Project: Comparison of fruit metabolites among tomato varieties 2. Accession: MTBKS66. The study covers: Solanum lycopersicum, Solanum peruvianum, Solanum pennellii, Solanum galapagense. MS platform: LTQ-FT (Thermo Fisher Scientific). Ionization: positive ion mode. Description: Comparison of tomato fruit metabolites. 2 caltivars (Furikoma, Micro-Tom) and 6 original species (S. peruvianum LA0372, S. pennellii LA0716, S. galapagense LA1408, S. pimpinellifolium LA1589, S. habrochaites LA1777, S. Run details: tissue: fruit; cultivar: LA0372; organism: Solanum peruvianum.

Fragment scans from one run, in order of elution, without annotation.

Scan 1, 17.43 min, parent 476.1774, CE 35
(279.1099 100) (165.1397 54) (147.0932 42) (206.9821 29) (309.1051 29) (326.8448 27) (189.0579 21) (261.1143 16) (243.0909 13) (344.0824 13) (312.1614 12) (297.0237 12) (258.7543 11) (326.1232 10) (295.0151 8) (150.1751 8) (308.3584 7) (314.2369 6)

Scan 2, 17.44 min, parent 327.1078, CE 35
(251.0325 100) (284.0551 61) (309.1394 49) (174.9577 30) (165.1199 28) (133.1400 27) (163.0954 24) (281.0381 17) (317.9832 15) (221.0883 15) (282.9672 14) (270.2969 14) (215.0279 13) (233.0867 13) (163.9833 8) (237.2085 7) (127.0874 6) (229.1995 6)

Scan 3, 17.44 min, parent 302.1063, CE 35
(284.1967 100) (181.1999 20) (266.2844 12) (274.0721 9) (214.2128 7) (292.7654 6) (279.2213 5) (204.1563 5) (189.1890 5) (238.1864 5) (196.2153 5) (251.7390 5) (257.2265 4) (258.2207 4) (285.0733 4) (247.0121 3) (253.0758 3) (99.9870 3)

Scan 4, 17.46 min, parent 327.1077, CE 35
(250.9132 100) (284.1154 52) (309.1869 44) (318.1415 27) (165.1049 23) (281.0409 19) (174.8877 16) (283.1314 12) (177.1093 10) (214.9501 8) (229.0463 8) (310.0629 7) (270.0560 7) (239.2733 7) (232.9515 7) (163.1072 6) (298.7537 6) (164.1081 4)

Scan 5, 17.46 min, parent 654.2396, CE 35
(330.0643 100) (492.0134 56) (636.2421 55) (523.3039 44) (442.3487 40) (474.2180 35) (633.8276 33) (608.1074 26) (549.9183 23) (626.4073 21) (376.4186 21) (553.8993 20) (433.5170 19) (445.7460 18) (624.1204 17) (472.0431 15) (536.7722 15) (600.4523 13)

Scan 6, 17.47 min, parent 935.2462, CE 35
(773.0311 100) (303.1152 88) (465.0738 24)

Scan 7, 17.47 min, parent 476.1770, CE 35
(279.0708 100) (165.1973 45) (147.0634 43) (326.6620 39) (189.1437 29) (309.1392 24) (243.0649 22) (207.1730 21) (314.0793 18) (458.3474 15) (344.0463 13) (296.9296 13) (312.1093 12) (261.0732 11) (440.3390 8) (294.9107 7) (225.0947 6) (150.0590 5)

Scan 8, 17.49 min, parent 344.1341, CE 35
(165.0538 100) (147.0697 70) (309.0155 14) (180.1043 11) (182.0262 8) (326.9772 4) (308.2783 3) (326.0502 2) (335.3951 2)

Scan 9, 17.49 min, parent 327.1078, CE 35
(250.9628 100) (309.1688 82) (284.0885 49) (174.8838 24) (282.8960 23) (165.1728 20) (133.1570 20) (317.6955 16) (215.1556 14) (281.3350 12) (239.1626 11) (163.1322 10) (270.3180 10) (177.0590 9) (291.0726 8) (233.2776 6) (137.1507 6) (295.1016 5)

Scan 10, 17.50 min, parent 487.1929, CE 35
(325.2863 100) (469.1689 13) (406.1642 6) (478.2068 6) (307.2627 4) (381.0421 4) (143.9803 3) (451.1580 3) (163.0662 3) (307.9298 2)

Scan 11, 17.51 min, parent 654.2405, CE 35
(636.2597 100) (330.2195 26) (495.1862 25) (377.2424 24) (492.1721 19) (608.3085 18) (508.2328 17) (442.1437 17) (245.2903 16) (618.2862 16) (553.3027 15) (523.0270 15) (631.4285 15) (533.6039 14) (309.2897 12) (567.0468 11) (573.6799 10) (375.9199 9)

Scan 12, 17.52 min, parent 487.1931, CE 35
(325.1913 100) (469.2451 5) (307.2661 3) (324.0946 2)

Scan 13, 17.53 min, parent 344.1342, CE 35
(165.0740 100) (147.0952 69) (309.0245 14) (180.0389 12) (181.9697 8) (327.1267 3) (326.1641 3) (308.2065 3) (276.1351 2)

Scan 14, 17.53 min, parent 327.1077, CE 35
(309.1447 100) (251.0552 70) (284.0356 29) (175.0510 15) (164.9391 14) (283.1686 10) (133.1690 9) (307.2109 7) (318.3695 7) (270.2086 6) (163.1407 6) (281.0951 5) (291.2324 5) (233.0873 5) (193.1234 5) (237.2619 4) (229.1530 4) (215.0886 4)

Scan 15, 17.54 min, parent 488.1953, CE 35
(326.2951 100) (470.2498 46) (407.0592 17) (341.1721 16) (324.7270 14) (471.3693 13) (391.2864 11) (260.1688 10) (306.0808 8) (479.3692 6) (367.0820 5) (478.7089 5) (258.0612 5) (406.3842 5) (370.8364 4) (389.1519 4) (289.0514 4) (227.0987 4)

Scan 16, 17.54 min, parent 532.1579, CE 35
(208.1122 100) (176.0621 78) (325.1744 51) (370.2091 22) (163.0511 21) (500.0922 18) (307.1808 9) (293.2255 4) (352.2132 3) (316.0505 2) (250.1935 2) (181.1417 2)

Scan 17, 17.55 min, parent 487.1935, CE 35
(325.1173 100) (469.2692 7) (307.2464 5)

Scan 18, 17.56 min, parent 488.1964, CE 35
(326.2933 100) (470.2809 27) (325.1791 23) (441.9232 8) (445.0005 8) (452.4094 7) (308.2912 6) (242.1944 6) (294.2330 6) (407.1203 6) (421.9561 5) (460.2464 5) (476.4245 5) (440.8975 5) (453.3125 5) (459.2054 5) (219.1727 4) (444.3390 4)

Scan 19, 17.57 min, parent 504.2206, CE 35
(486.1759 100) (429.0853 37) (486.9903 24) (342.3532 22) (468.2844 21) (495.7516 18) (466.2742 18) (372.3248 17) (481.7613 16) (442.7817 15) (446.1547 15) (494.8980 13) (327.1299 12) (415.1826 12) (320.1798 12) (350.3212 12) (490.4228 12) (462.2702 11)

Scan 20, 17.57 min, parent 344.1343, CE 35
(165.1899 100) (147.0669 72) (309.0111 15) (180.0484 12) (182.0762 7) (276.0744 6) (327.0628 6) (326.0456 5) (263.1336 2)

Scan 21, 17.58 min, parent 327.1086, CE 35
(309.1407 100) (251.0552 27) (307.2090 11) (284.1183 9) (193.1398 6) (191.2299 5) (283.0188 4) (317.6562 4) (175.1111 4) (165.1815 3) (318.3946 3)

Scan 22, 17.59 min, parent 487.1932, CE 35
(325.1044 100) (307.2601 4) (469.2543 3) (440.9485 3)

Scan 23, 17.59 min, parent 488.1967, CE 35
(470.1937 100) (326.1370 96) (442.1665 42) (325.1048 41) (288.0171 21) (471.2043 16) (399.1130 15) (478.9738 14) (341.3611 14) (406.3509 12) (308.1828 11) (407.2073 11) (306.3794 9) (383.3875 9) (401.2974 8) (398.0533 8) (368.8462 7) (311.8928 7)

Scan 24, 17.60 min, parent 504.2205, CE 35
(486.3047 100) (488.3230 28) (441.0857 27) (325.1962 24) (487.0317 21) (310.1360 19) (397.7603 19) (342.3256 18) (406.4143 17) (468.0975 16) (479.8424 14) (434.3592 12) (415.6997 12) (444.3842 11) (429.2459 10) (340.9474 9) (357.0125 9) (339.0403 9)

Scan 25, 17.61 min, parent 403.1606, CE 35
(393.8012 100) (385.3938 64) (331.3940 12) (291.2246 10) (375.1841 9) (195.7979 8) (327.4010 8) (386.1996 7) (303.2172 7) (273.1877 6) (358.2888 6) (237.1281 6) (324.8497 6) (210.8528 6) (181.1122 6) (276.2241 5) (343.3749 5) (285.3076 5)

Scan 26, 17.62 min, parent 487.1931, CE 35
(325.1967 100) (469.2221 17) (163.1501 8) (307.0055 8) (441.0631 7) (306.0645 3) (451.1970 2) (289.0914 2) (288.1158 2)

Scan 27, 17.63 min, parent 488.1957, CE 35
(326.1779 100) (470.0793 73) (306.0545 52) (288.0340 45) (442.1024 37) (325.0963 34) (452.2543 20) (407.0629 16) (249.2657 14) (341.4062 12) (270.1732 12) (308.2135 10) (324.2198 10) (261.1715 10) (228.0299 10) (367.2405 9) (450.9740 7) (307.2087 7)

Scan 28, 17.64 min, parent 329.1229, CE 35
(167.0926 100) (252.9319 86) (311.0977 57) (251.0121 36) (286.0037 30) (175.0269 29) (176.9717 24) (319.8765 20) (284.8799 15) (283.2335 12) (191.1594 11) (301.1108 10) (297.1472 10) (233.1357 7) (304.0009 7) (205.0577 7) (273.9215 6) (120.0583 5)

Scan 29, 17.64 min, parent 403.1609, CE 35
(393.7779 100) (385.2580 38) (222.1394 16) (345.3860 12) (376.2569 12) (241.2165 11) (238.9088 9) (285.3403 8) (301.3719 6) (135.1556 6) (263.2289 6) (304.0708 6) (280.3253 5) (188.0480 5) (259.0347 5) (267.2444 4) (373.0890 3) (305.3040 3)

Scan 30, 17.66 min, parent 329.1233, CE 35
(167.1326 100) (252.9694 79) (311.1459 55) (250.9634 45) (320.1843 25) (286.0591 19) (283.1181 17) (174.9496 15) (285.0261 15) (177.0997 11) (284.2688 11) (163.1437 10) (293.2882 8) (288.0832 8) (302.1085 7) (261.9372 6) (301.1949 6) (137.1064 6)

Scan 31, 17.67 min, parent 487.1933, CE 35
(469.1878 100) (325.1234 47) (366.2210 10) (307.1757 6) (441.1462 6) (433.1534 6) (451.2236 5) (443.1383 5) (287.8365 4) (323.1902 3) (163.1837 3) (322.0220 3) (397.8503 3) (271.0389 3) (289.1911 3) (306.2587 3) (465.0960 3) (235.0637 2)

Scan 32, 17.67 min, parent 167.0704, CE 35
(125.0680 100)

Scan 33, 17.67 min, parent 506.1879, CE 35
(195.0841 100) (177.1767 57) (309.0664 35) (339.0244 15) (488.2020 13) (312.1372 13) (219.0567 12) (237.0363 7) (175.1323 7) (273.1493 7) (229.0226 7) (326.7857 6) (243.1175 6) (344.0312 5) (145.0381 5) (452.4754 5) (255.0575 3) (325.8254 3)

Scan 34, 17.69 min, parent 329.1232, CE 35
(253.0399 100) (167.1412 81) (311.0812 80) (261.7938 49) (251.0693 45) (285.1268 24) (286.0574 20) (301.2834 20) (283.2809 19) (298.7439 15) (176.9610 14) (319.9849 13) (297.1005 13) (175.0095 13) (221.0044 9) (257.1533 8) (163.1550 8) (288.0275 7)

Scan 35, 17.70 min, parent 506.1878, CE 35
(195.0915 100) (177.1122 55) (308.9410 46) (488.0126 20) (218.9382 20) (273.0398 16) (338.8531 15) (312.0669 14) (326.8658 10) (255.0367 10) (261.0723 10) (229.1816 8) (175.1311 8) (237.1199 8) (344.0936 7) (217.1158 7) (496.7022 6) (326.2314 6)

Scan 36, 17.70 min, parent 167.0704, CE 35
(125.1686 100)

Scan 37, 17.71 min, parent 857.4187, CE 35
(695.3490 100) (293.2977 5) (474.3445 5) (531.3918 4) (636.3488 3) (840.3374 2)

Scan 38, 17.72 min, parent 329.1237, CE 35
(261.8830 100) (253.0270 96) (311.0380 71) (251.0670 52) (167.0580 32) (175.0985 25) (257.0839 20) (286.1725 16) (283.1391 16) (285.2062 14) (319.7531 12) (301.3053 12) (297.0358 11) (314.7554 10) (163.1209 10) (312.2546 9) (313.2424 8) (99.0944 8)

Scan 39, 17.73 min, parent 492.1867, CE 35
(474.2242 100) (330.1461 75) (391.9749 56) (329.1520 43) (280.3100 23) (384.7928 22) (456.2772 19) (328.1769 18) (312.1816 17) (469.7030 15) (181.0362 14) (480.0948 12) (317.2036 12) (454.5009 11) (143.8825 11) (459.7375 10) (411.0732 10) (301.0668 10)

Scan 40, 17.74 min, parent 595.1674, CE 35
(577.0239 100) (457.0848 38) (559.2012 30) (529.1043 16) (511.1528 12) (475.0937 12) (541.0406 11) (499.2166 6) (523.2044 5) (481.2618 3) (415.2292 2)

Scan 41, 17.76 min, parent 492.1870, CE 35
(474.0429 100) (330.1602 73) (329.2897 47) (482.9043 36) (328.1370 31) (315.2421 30) (391.8083 22) (385.1642 21) (312.1918 18) (392.4243 18) (457.8048 17) (309.1138 16) (288.2051 15) (475.1094 15) (400.3997 13) (177.0887 13) (411.2579 12) (413.9072 11)

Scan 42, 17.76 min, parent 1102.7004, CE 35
(666.2413 100) (665.2499 60) (1084.4845 46) (648.1902 30) (1044.4097 26) (647.1118 22) (485.3256 21) (486.2596 19) (892.2792 13) (608.3849 11) (487.2090 9) (339.2773 8) (633.0792 8) (504.3375 7) (607.2719 6) (893.4341 6) (536.1810 5) (875.1830 5)

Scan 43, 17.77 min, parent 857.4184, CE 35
(695.3607 100) (474.2600 5) (293.2469 4) (455.2574 3) (384.1454 3) (693.3508 3) (531.4540 2) (678.4620 2) (457.3246 2)

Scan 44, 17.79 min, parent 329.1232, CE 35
(314.7538 100) (312.2082 64) (311.2504 63) (252.8987 62) (283.0974 55) (286.2321 54) (285.2907 33) (217.9523 31) (230.1594 31) (284.0666 24) (251.2621 22) (243.1541 19) (177.0010 18) (301.2227 15) (288.7870 14) (213.1613 14) (175.2027 13) (246.1901 11)

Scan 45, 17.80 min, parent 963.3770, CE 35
(801.0388 100) (774.0392 37) (772.6388 35) (638.5392 34) (541.3522 32) (317.2488 12) (479.2487 12) (704.0754 12) (331.1281 10) (439.0010 8) (578.6999 7) (799.5015 5) (753.1265 5) (463.1373 5)

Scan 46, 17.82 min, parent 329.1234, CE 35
(286.3074 100) (234.8766 64) (257.2720 62) (311.0334 62) (301.0523 61) (252.9571 54) (289.2300 45) (209.1759 44) (210.0746 38) (314.7931 37) (213.1920 36) (108.0018 22) (162.1514 21) (225.1377 19) (312.2681 19) (215.1593 17) (287.1646 15) (202.2456 14)

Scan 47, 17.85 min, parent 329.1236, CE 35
(311.3397 100) (210.0037 73) (283.2253 50) (284.7900 42) (217.0646 36) (299.1284 33) (187.1163 33) (312.3342 33) (300.2122 32) (253.0708 30) (250.8542 27) (279.0713 19) (258.0770 12) (219.2125 12) (255.1292 11) (212.2175 8) (164.8849 8) (184.0000 7)

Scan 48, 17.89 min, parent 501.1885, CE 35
(322.1122 100) (160.1951 91) (484.2116 57) (177.1364 45) (339.2779 34) (163.0610 31) (267.0686 27) (483.1319 26) (466.1480 18) (447.1157 15) (436.0923 14) (465.1946 11) (364.2442 10) (448.2663 9) (325.0778 7) (320.1801 6) (346.2195 6) (201.1415 5)

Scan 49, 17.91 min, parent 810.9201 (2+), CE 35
(736.5147 100) (679.9937 53) (788.0563 18) (1164.4681 16) (737.4448 15) (722.5564 12) (666.0485 11) (1165.5353 10) (793.1249 9) (1221.5427 8) (1065.4751 8) (727.5989 5) (681.0576 5) (1222.4813 4) (308.2996 3) (794.0898 3) (801.6313 3) (1066.4979 3)

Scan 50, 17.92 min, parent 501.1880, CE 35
(322.2214 100) (160.0889 84) (484.1985 53) (177.0772 51) (339.1191 42) (163.1135 28) (267.0934 28) (483.1449 22) (436.2251 16) (466.2371 15) (447.1143 13) (465.2152 10) (226.2591 8) (325.2229 8) (430.2010 7) (448.0593 7) (364.1506 7) (307.1955 6)

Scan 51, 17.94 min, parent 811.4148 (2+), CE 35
(737.1448 100) (680.3979 59) (736.4328 23) (722.9515 15) (1165.5197 15) (788.3180 14) (666.3082 13) (793.6682 11) (1066.4463 8) (1222.5458 8) (1164.4902 7) (728.1158 7) (789.1193 7) (1065.4092 4) (1166.5457 4) (1223.5225 4) (794.3851 3) (802.1096 3)

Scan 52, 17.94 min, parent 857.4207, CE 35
(695.3452 100) (474.2768 3) (293.2613 2)

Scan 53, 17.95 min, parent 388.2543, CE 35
(371.1793 100)

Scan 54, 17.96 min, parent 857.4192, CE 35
(695.3868 100) (474.4013 3) (293.3009 3) (531.3431 2)

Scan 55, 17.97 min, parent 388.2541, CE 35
(371.1941 100)

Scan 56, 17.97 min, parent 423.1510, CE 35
(405.1464 100) (376.9337 37) (414.7576 18) (341.3075 18) (330.3806 17) (291.8862 15) (387.3789 15) (305.0210 12) (349.1097 11) (275.2596 10) (229.1380 9) (408.1564 9) (234.1250 8) (284.2616 8) (189.1160 8) (368.9881 7) (234.8873 7) (270.8097 7)

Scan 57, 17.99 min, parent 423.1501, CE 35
(405.0233 100) (377.1266 22) (413.9450 17) (260.1407 12) (414.7073 11) (405.7550 11) (244.2357 11) (261.2864 11) (387.2451 10) (411.0891 9) (335.3126 9) (362.0420 8) (322.2588 7) (353.1731 6) (394.0033 5) (407.0519 5) (248.2699 5) (348.1829 4)

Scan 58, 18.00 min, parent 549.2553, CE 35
(531.1223 100) (387.1461 93) (369.1094 50) (523.0493 43) (484.0642 43) (542.4495 34) (225.0027 33) (386.2650 23) (536.6649 18) (336.3952 16) (325.2850 16) (288.1318 15) (537.8067 15) (468.9065 15) (489.0378 15) (521.1293 15) (447.7291 14) (378.0071 13)

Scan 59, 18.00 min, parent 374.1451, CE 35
(195.0222 100) (177.1660 54) (211.9014 7) (180.1743 4) (338.9621 4) (145.1324 3)

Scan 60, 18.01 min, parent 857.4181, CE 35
(695.3336 100) (474.3129 3) (531.3541 2)

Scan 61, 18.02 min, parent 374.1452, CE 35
(195.0330 100) (177.0955 47) (211.9505 7) (339.1294 4) (180.0801 4) (145.0070 3)

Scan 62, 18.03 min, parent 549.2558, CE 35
(531.1153 100) (387.1671 66) (451.9119 25) (225.2750 21) (206.8799 19) (492.1956 17) (483.7629 16) (452.7103 15) (302.3397 14) (527.5124 14) (369.1131 14) (371.1432 13) (537.8565 13) (499.0182 13) (503.8016 12) (195.2008 11) (441.6617 10) (485.1520 10)

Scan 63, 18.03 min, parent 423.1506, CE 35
(405.1903 100) (261.2233 35) (377.2535 26) (295.3388 18) (357.1844 15) (362.3133 14) (290.8083 13) (404.1883 13) (325.3552 11) (366.2940 10) (399.6858 10) (413.7744 10) (378.3376 9) (379.2503 9) (188.1422 8) (293.1907 7) (403.1429 7) (363.3029 6)

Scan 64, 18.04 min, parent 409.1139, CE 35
(247.1044 100) (205.1279 25) (390.9743 24) (392.2133 8) (307.2278 5) (386.7684 4) (253.2775 4) (346.0551 3) (356.2436 3) (363.1040 3) (284.2461 3) (345.1838 2) (400.0885 2) (152.8828 2)

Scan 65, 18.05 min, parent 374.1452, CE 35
(195.0312 100) (177.0924 43) (211.9439 6) (180.1264 4) (338.8917 4) (145.0536 3)

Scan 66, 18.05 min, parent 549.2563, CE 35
(531.0869 100) (536.9429 77) (387.2734 41) (531.9803 38) (492.2561 31) (455.9639 30) (499.2589 29) (452.3334 29) (225.0955 25) (539.8344 25) (522.7005 24) (474.5314 22) (461.4687 19) (369.1375 18) (407.9089 17) (500.5369 17) (487.0256 17) (482.8781 16)

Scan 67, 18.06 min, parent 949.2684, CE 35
(787.0316 100) (317.0921 83) (479.0518 24) (302.1711 6) (624.9683 2)

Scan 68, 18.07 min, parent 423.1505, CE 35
(405.3279 100) (261.0129 31) (390.8528 30) (260.1190 17) (412.0488 16) (399.0921 14) (286.2118 13) (378.8709 13) (377.2975 12) (334.8231 11) (357.3159 10) (387.2567 9) (309.3206 8) (294.7138 8) (415.4078 8) (201.1673 7) (265.0607 7) (396.1215 7)

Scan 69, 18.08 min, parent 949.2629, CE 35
(787.0344 100) (317.1152 88) (479.0509 26) (302.1403 7)

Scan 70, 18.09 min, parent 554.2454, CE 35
(195.1055 100) (378.3240 8) (536.2629 5) (180.0616 5) (165.1650 4) (360.3282 3)

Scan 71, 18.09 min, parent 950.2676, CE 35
(788.0403 100) (317.1440 77) (318.2419 35) (787.0895 32) (479.0531 18) (480.0749 14) (302.1946 4) (303.0906 2)

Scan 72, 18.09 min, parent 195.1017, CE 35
(180.0459 100) (164.1683 11) (165.0976 10) (163.0086 7) (135.0889 5) (150.1877 4)

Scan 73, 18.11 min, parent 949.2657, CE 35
(787.0266 100) (317.1099 83) (479.0798 27) (302.1721 6)

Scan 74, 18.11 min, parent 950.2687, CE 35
(317.1471 100) (788.0629 100) (787.0596 60) (318.1406 39) (479.0834 27) (480.1841 17) (302.1742 7) (303.1951 3) (274.2298 2) (461.0473 2)
